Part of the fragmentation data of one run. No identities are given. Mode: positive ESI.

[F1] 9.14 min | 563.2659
strong (>30%): 310.3110 563.2655
medium (5-30%): 282.2809 299.3087 327.3381 507.2761 535.2711 536.2717 547.2690 561.4000
weak (<5%): 281.2962 309.3267 311.3100 461.2003

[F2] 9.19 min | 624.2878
strong (>30%): 622.0285
medium (5-30%): 540.0070 545.2560 605.2758 624.2890
weak (<5%): 475.9953 477.9890 558.0167 573.2499 606.2805

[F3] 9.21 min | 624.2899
strong (>30%): 545.2552 605.2756 622.0287
medium (5-30%): 540.0068 546.2581 564.2719 573.2496 574.2534 606.2789 624.2886
weak (<5%): 477.9888 547.2617 558.0156 607.2822

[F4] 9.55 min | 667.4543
strong (>30%): 667.4533
medium (5-30%): 664.4780 665.4433
weak (<5%): 133.1020 151.1140 225.0796 249.1848 311.2799 317.2129 333.1993 373.2374 389.2298 608.1763 610.1771

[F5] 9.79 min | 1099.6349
strong (>30%): 1099.6361
weak (<5%): 235.2066 253.2178 313.2766 314.2804 335.2574 336.2617 487.4178 505.4238 521.4215 739.6177 757.6300 843.4021 935.5811

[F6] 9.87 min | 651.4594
strong (>30%): 651.4590
medium (5-30%): 649.4622
weak (<5%): 119.0935 317.2071 335.2562 336.2540 373.2389 397.2388 648.4758

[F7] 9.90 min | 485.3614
strong (>30%): 485.3596
medium (5-30%): 483.3447

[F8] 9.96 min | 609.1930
strong (>30%): 494.1520 496.1543 607.2888 609.1915
medium (5-30%): 329.1747 493.1096 495.1549 497.1554 522.1467 523.1497 524.1380 547.2738 582.2062
weak (<5%): 548.2748

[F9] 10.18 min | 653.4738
strong (>30%): 651.4593 653.4753
medium (5-30%): 317.2109
weak (<5%): 95.0874 177.1653 282.2810 373.2328 399.2480 650.4982

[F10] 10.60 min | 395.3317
strong (>30%): 395.3303
medium (5-30%): 173.0961 185.1339 187.1123 197.1321 211.1470 213.1310 214.1384 227.1423 228.1529 241.1575 268.1846 284.2946 393.3427

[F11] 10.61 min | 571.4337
strong (>30%): 315.1940 571.4329
medium (5-30%): 316.1960
weak (<5%): 264.2731 275.2049 282.2828 317.2127 569.4223

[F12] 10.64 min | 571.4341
strong (>30%): 315.1949 571.4347
medium (5-30%): 121.0641 139.0893 275.2054 316.1978 317.2072
weak (<5%): 147.1187 319.2284 431.3551 473.3571 569.4497

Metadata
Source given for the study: food metagenome
Instrument: maXis
Material: food and beverage
Extract: ethanol
Method: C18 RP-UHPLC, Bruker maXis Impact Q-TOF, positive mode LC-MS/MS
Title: Global Foodomics dataset 3500
